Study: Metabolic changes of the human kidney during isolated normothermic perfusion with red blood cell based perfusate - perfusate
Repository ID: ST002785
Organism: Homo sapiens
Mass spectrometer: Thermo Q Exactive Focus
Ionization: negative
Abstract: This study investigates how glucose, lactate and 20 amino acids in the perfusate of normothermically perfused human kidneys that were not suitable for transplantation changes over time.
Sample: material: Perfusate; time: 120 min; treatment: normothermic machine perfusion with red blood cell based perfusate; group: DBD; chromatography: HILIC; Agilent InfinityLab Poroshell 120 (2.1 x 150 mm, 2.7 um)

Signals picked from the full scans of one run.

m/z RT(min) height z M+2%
288.082 18.99 6.3e4 - -
119.000 18.99 4.9e4 - -
190.035 19.00 3.4e4 - -
95.980 19.02 2.0e5 - -
119.069 19.03 4.9e4 - -
253.933 19.03 9.6e4 - -
285.919 19.03 7.2e4 - -
125.900 19.03 4.0e4 - -
119.001 19.04 4.5e4 - -
76.970 19.05 9.7e4 - -
316.044 19.05 6.6e4 - -
270.925 19.05 3.1e4 - -
148.973 19.05 4.2e4 - -
96.960 19.06 9.2e4 - -
173.072 19.06 6.5e4 - -
388.893 19.07 5.0e4 - -
140.986 19.09 9.4e4 - -
424.077 19.09 4.0e4 - -
139.007 19.10 3.8e4 - -
110.975 19.10 3.2e4 - -
76.970 19.12 8.7e4 - -
119.001 19.13 4.7e4 - -
76.970 19.13 9.8e4 - -
174.895 19.13 3.6e4 - -
79.956 19.14 3.3e4 - -
158.952 19.17 8.1e4 - -
112.955 19.17 4.0e4 - -
176.895 19.17 3.0e4 - -
348.103 19.18 1.2e5 - -
76.970 19.18 9.8e4 - -
349.098 19.18 7.4e4 - -
197.903 19.19 5.1e4 - -
213.963 19.19 4.5e4 - -
289.075 19.21 2.2e5 - -
174.899 19.21 5.3e4 - -
292.086 19.21 4.3e4 - -
214.859 19.21 3.6e4 - -
125.900 19.23 3.9e4 - -
290.077 19.23 3.7e4 - -
217.853 19.26 7.7e4 - -
196.910 19.28 1.2e5 - -
286.916 19.28 3.5e4 - -
273.883 19.29 1.9e5 - -
96.977 19.29 1.3e5 - -
76.970 19.30 1.0e5 - -
147.946 19.31 4.2e4 - -
177.903 19.31 3.0e4 - -
270.062 19.32 4.3e4 - -
123.902 19.33 1.1e5 - -
270.888 19.36 5.2e4 - -
236.929 19.37 8.5e4 - -
78.958 19.38 3.1e4 - -
125.900 19.39 4.4e4 - -
96.977 19.41 1.5e5 - -
76.970 19.46 1.1e5 - -
125.900 19.46 4.7e4 - -
119.000 19.46 4.7e4 - -
119.071 19.47 3.9e4 - -
288.081 19.53 1.1e5 - -
436.059 19.53 1.0e5 - -
290.107 19.55 3.8e4 - -
272.063 19.58 1.0e5 - -
119.069 19.58 4.5e4 - -
289.104 19.58 2.9e5 - -
137.035 19.58 3.1e4 - -
125.900 19.59 3.7e4 - -
615.174 19.60 7.3e4 - -
184.994 19.61 1.1e5 - -
186.077 19.61 9.6e4 - -
167.057 19.62 1.7e5 - -
76.970 19.62 1.2e5 - -
119.000 19.63 4.5e4 - -
96.977 19.66 1.5e5 - -
288.082 19.66 1.1e5 - -
140.986 19.67 6.5e4 - -
76.970 19.67 1.1e5 - -
125.900 19.68 3.8e4 - -
119.070 19.71 4.2e4 - -
125.900 19.72 3.7e4 - -
96.977 19.73 1.3e5 - -
96.977 19.74 1.2e5 - -
79.956 19.77 3.4e4 - -
168.050 19.79 1.5e5 - -
348.934 19.82 4.7e4 - -
119.069 19.82 4.4e4 - -
76.970 19.82 1.1e5 - -
96.977 19.83 1.3e5 - -
125.900 19.83 3.6e4 - -
232.979 19.84 1.5e5 - -
249.986 19.84 3.1e4 - -
125.900 19.86 3.9e4 - -
248.988 19.88 4.0e4 - -
119.001 19.90 3.9e4 - -
96.977 19.91 1.4e5 - -
76.970 19.92 1.3e5 - -
125.900 19.93 4.0e4 - -
220.971 19.94 6.1e4 - -
368.081 19.95 1.3e5 - -
229.119 19.95 7.5e4 - -
119.070 19.97 3.4e4 - -
76.970 19.98 1.2e5 - -
125.900 19.98 4.4e4 - -
154.947 19.99 1.2e5 - -
153.992 19.99 4.1e4 - -
96.977 19.99 1.4e5 - -
140.986 20.01 6.0e4 - -
187.072 20.05 3.7e4 - -
96.977 20.06 1.4e5 - -
244.961 20.08 7.2e4 - -
364.055 20.10 8.1e4 1 -
237.950 20.12 1.2e5 - -
76.970 20.13 1.3e5 - -
96.977 20.16 1.4e5 - -
208.934 20.17 2.3e5 - -
119.000 20.17 3.6e4 - -
125.900 20.17 3.5e4 - -
557.150 20.18 4.3e4 - -
96.977 20.19 1.4e5 - -
96.977 20.21 1.4e5 - -
304.078 20.21 5.1e4 - -
119.069 20.22 3.6e4 - -
555.153 20.23 2.1e5 - -
157.976 20.23 5.6e4 - -
76.970 20.24 1.4e5 - -
96.977 20.25 1.4e5 - -
292.115 20.25 4.1e4 - -
313.930 20.29 6.6e4 - -
125.900 20.29 4.0e4 - -
96.977 20.30 1.5e5 - -
119.070 20.30 3.1e4 - -
96.977 20.36 1.4e5 - -
151.026 20.38 1.2e5 - -
96.977 20.39 1.5e5 - -
140.986 20.39 4.5e4 - -
96.977 20.43 1.5e5 - -
140.986 20.43 4.7e4 - -
125.900 20.44 3.9e4 - -
232.924 20.44 3.8e4 - -
236.953 20.45 9.9e4 - -
173.957 20.48 1.0e5 - -
119.069 20.48 3.6e4 - -
125.900 20.52 3.2e4 - -
210.931 20.55 9.7e4 - -
119.000 20.55 3.5e4 - -
96.977 20.57 1.4e5 - -
96.985 20.60 4.0e4 - -
96.977 20.63 1.5e5 - -
214.022 20.63 3.8e4 - -
125.900 20.65 3.1e4 - -
96.977 20.66 1.6e5 - -
556.155 20.67 6.4e4 - -
289.078 20.69 3.9e4 - -
76.970 20.70 1.3e5 - -
96.977 20.73 1.6e5 - -
119.001 20.73 3.2e4 - -
125.900 20.83 3.0e4 - -
96.977 20.87 1.5e5 - -
577.135 20.87 3.4e4 1 -
95.980 20.93 2.4e5 - -
125.900 20.93 3.5e4 - -
370.060 20.93 1.6e5 - -
143.915 20.96 8.7e4 - -
96.977 21.00 1.5e5 - -
76.970 21.03 1.4e5 - -
144.975 21.04 7.8e4 - -
96.977 21.08 1.5e5 - -
76.970 21.08 1.5e5 - -
308.060 21.10 1.1e5 - -
238.870 21.11 3.7e4 - -
96.977 21.14 1.4e5 - -
162.893 21.15 4.0e4 - -
96.977 21.19 1.5e5 - -
240.870 21.26 4.3e4 - -
96.977 21.28 1.5e5 - -
188.965 21.38 3.5e4 - -
237.871 21.43 3.3e4 - -
125.900 21.49 3.1e4 - -
96.977 21.50 1.4e5 - -
404.014 21.69 6.7e4 - -
98.967 21.76 7.3e4 - -
322.055 21.78 1.5e5 - -
125.900 21.79 3.1e4 - -
206.163 21.84 3.0e4 - -
140.986 21.85 4.2e4 - -
96.977 21.89 1.4e5 - -
468.029 21.90 5.4e4 - -
174.956 21.90 5.2e4 - -
96.977 21.98 1.2e5 - -
336.898 22.00 5.9e4 - -
205.159 22.01 1.7e5 - -
174.956 22.01 4.3e4 - -
174.956 22.03 3.9e4 - -
125.900 22.03 3.1e4 - -
96.977 22.06 1.3e5 - -
316.889 22.08 5.8e4 - -
140.986 22.10 4.1e4 - -
114.934 22.16 1.2e5 - -
141.011 22.21 3.4e4 - -
123.022 22.29 3.5e4 - -
119.061 22.30 6.9e4 - -
275.935 22.31 3.5e4 - -
96.977 22.32 1.2e5 - -
96.977 22.35 1.2e5 - -
164.091 22.35 4.2e4 - -
159.075 22.35 6.0e4 - -
126.905 22.43 3.6e4 - -
248.973 22.43 1.9e5 - -
248.080 22.43 3.5e4 - -
189.139 22.44 8.3e4 - -
125.900 22.45 3.1e4 - -
241.217 22.46 1.2e5 - -
198.954 22.46 7.3e4 - -
167.836 22.46 6.4e4 - -
324.051 22.46 6.3e4 - -
333.131 22.52 3.1e4 - -
171.831 22.54 4.4e4 - -
160.954 22.59 7.3e4 - -
270.088 22.59 5.4e4 - -
194.856 22.59 3.9e4 - -
118.004 22.60 3.6e4 - -
96.977 22.63 1.3e5 - -
135.894 22.64 1.3e5 - -
85.999 22.64 1.0e5 - -
132.900 22.64 7.0e4 - -
257.939 22.64 3.5e4 - -
187.107 22.64 1.9e5 - -
151.051 22.64 1.6e5 - -
169.834 22.64 7.6e4 - -
194.093 22.64 4.2e4 - -
228.205 22.64 3.5e4 - -
294.831 22.64 3.2e4 - -
235.120 22.67 4.7e4 - -
132.868 22.68 1.4e5 - -
215.138 22.70 3.5e4 - -
125.900 22.71 3.1e4 - -
141.067 22.72 3.0e4 - -
214.071 22.72 2.2e5 - -
111.020 22.72 1.0e5 - -
325.184 22.72 7.6e4 - -
116.010 22.73 5.0e4 - -
243.899 22.75 9.2e4 - -
199.170 22.75 7.5e4 - -
123.988 22.75 6.8e4 - -
269.248 22.75 6.1e4 - -
357.937 22.75 4.8e4 - -
180.078 22.75 4.3e4 - -
214.047 22.75 4.0e4 - -
284.267 22.76 2.4e5 - -
206.942 22.76 2.4e5 - -
172.088 22.76 9.2e4 - -
176.983 22.76 8.7e4 - -
158.956 22.76 7.3e4 - -
192.077 22.76 3.7e4 - -
161.072 22.76 3.3e4 - -
140.986 22.76 4.5e4 - -
298.913 22.76 3.7e4 - -
101.981 22.77 3.4e4 - -
96.977 22.78 1.1e5 - -
183.097 22.78 6.7e4 - -
209.129 22.78 3.7e4 - -
160.061 22.80 3.2e4 - -
178.963 22.82 3.3e4 - -
175.124 22.83 5.4e4 - -
134.865 22.84 7.6e4 - -
123.056 22.85 2.1e5 - -
118.927 22.85 8.2e4 - -
129.092 22.85 6.7e4 - -
214.135 22.88 2.5e5 - -
221.104 22.88 1.7e5 - -
210.088 22.88 1.3e5 - -
161.108 22.88 8.7e4 - -
96.986 22.88 8.1e4 - -
141.923 22.88 6.4e4 - -
339.199 22.88 4.9e4 - -
84.009 22.89 1.1e5 - -
311.168 22.89 7.5e4 1 -
201.122 22.89 6.4e4 - -
245.894 22.89 3.8e4 - -
293.176 22.89 3.5e4 - -
282.252 22.89 3.2e4 - -
81.046 22.90 1.1e5 - -
135.093 22.91 8.7e4 - -
140.986 22.91 4.1e4 - -
145.077 22.91 1.0e5 - -
214.859 22.91 4.9e4 - -
150.075 22.91 3.4e4 - -
96.977 22.92 1.1e5 - -
115.076 22.92 8.0e4 - -
96.977 22.94 1.1e5 - -
134.973 22.95 1.0e5 - -
217.853 22.96 1.0e5 - -
101.061 22.96 1.0e5 - -
196.853 22.96 3.7e4 - -
339.926 22.96 3.2e4 - -
161.913 22.97 1.3e5 - -
146.024 22.97 6.0e4 - -
160.935 22.97 5.1e4 - -
394.867 22.97 3.6e4 1 -
227.201 22.98 2.0e5 - -
349.073 22.98 1.8e5 - -
158.939 22.98 1.1e5 - -
319.152 22.98 4.0e4 - -
137.072 22.98 4.7e4 - -
131.061 22.98 4.0e4 - -
253.217 22.99 1.1e5 1 -
146.966 23.00 2.6e5 - -
281.248 23.00 1.5e5 - -
276.931 23.00 1.4e5 - -
258.921 23.00 4.4e4 - -
371.055 23.00 3.4e4 - -
96.977 23.13 3.5e4 - -
96.977 23.22 4.3e4 - -
324.051 23.33 5.3e4 1 8
322.055 23.36 1.3e5 - -
96.977 23.36 5.5e4 - -
154.947 23.39 5.7e4 - -
232.924 23.40 1.0e5 - -
232.979 23.40 3.0e4 - -
217.853 23.42 2.5e5 - -
133.066 23.42 1.2e5 - -
76.970 23.42 9.3e4 - -
218.852 23.42 5.8e4 - -
316.889 23.42 5.2e4 1 -
114.936 23.42 3.8e4 - -
123.902 23.42 3.8e4 - -
405.015 23.42 3.7e4 - -
214.859 23.43 1.1e5 - -
96.977 23.43 6.9e4 - -
316.778 23.46 5.9e4 - -
118.932 23.47 3.7e4 - -
156.921 23.49 3.6e4 - -
394.867 23.49 4.5e4 - -
160.935 23.52 7.2e4 - -
196.903 23.52 3.5e4 - -
106.041 23.52 3.3e4 - -
187.051 23.53 7.4e4 1 14
219.175 23.54 2.0e5 1 -
151.040 23.54 1.8e5 1 4
229.050 23.54 1.3e5 1 -
137.024 23.54 1.2e5 - -
109.040 23.54 1.1e5 - -
123.056 23.54 8.4e4 - -
158.939 23.54 7.5e4 - -
83.025 23.54 7.2e4 - -
118.030 23.54 5.1e4 - -
86.025 23.54 5.0e4 - -
137.892 23.54 3.6e4 - -
163.040 23.54 3.1e4 - -
145.077 23.54 3.1e4 - -
114.934 23.55 2.5e5 - -
294.831 23.55 2.2e5 1 10
305.081 23.55 2.1e5 1 7
149.108 23.55 2.1e5 - -
404.014 23.55 1.9e5 - -
135.895 23.55 1.6e5 - -
85.999 23.55 1.6e5 - -
118.927 23.55 1.5e5 - -
201.906 23.55 1.3e5 - -
138.013 23.55 8.9e4 - -
87.045 23.55 8.0e4 - -
132.900 23.55 7.9e4 - -
152.035 23.55 7.7e4 1 -
257.939 23.55 7.6e4 - -
115.921 23.55 7.4e4 - -
81.046 23.55 6.8e4 - -
197.060 23.55 6.7e4 - -
357.937 23.55 5.2e4 1 -
289.086 23.55 4.9e4 - -
397.108 23.55 4.8e4 1 -
84.009 23.55 4.6e4 - -
123.988 23.55 4.4e4 - -
101.981 23.55 4.1e4 - -
381.113 23.55 4.1e4 1 -
243.066 23.55 3.9e4 - -
149.061 23.55 3.9e4 - -
138.019 23.55 3.8e4 - -
141.923 23.55 3.6e4 - -
227.071 23.55 3.6e4 - -
245.894 23.55 3.5e4 - -
247.990 23.55 3.2e4 - -
434.051 23.55 3.2e4 - -
221.874 23.55 3.1e4 - -
339.927 23.55 3.0e4 - -
161.108 23.55 3.0e4 - -
162.913 23.55 1.4e5 1 -
243.899 23.55 8.5e4 - -
159.919 23.55 6.2e4 - -
232.924 23.55 5.9e4 - -
281.983 23.55 4.7e4 - -
163.912 23.55 3.1e4 - -
244.897 23.56 3.9e4 - -
124.984 23.57 1.3e5 - -
111.020 23.57 1.0e5 - -
105.989 23.57 8.8e4 - -
284.958 23.57 6.2e4 - -
166.014 23.57 3.0e4 - -
243.899 23.63 8.6e4 - -
248.893 23.63 3.9e4 - -
245.895 23.63 3.3e4 - -
248.973 23.68 1.3e5 - -
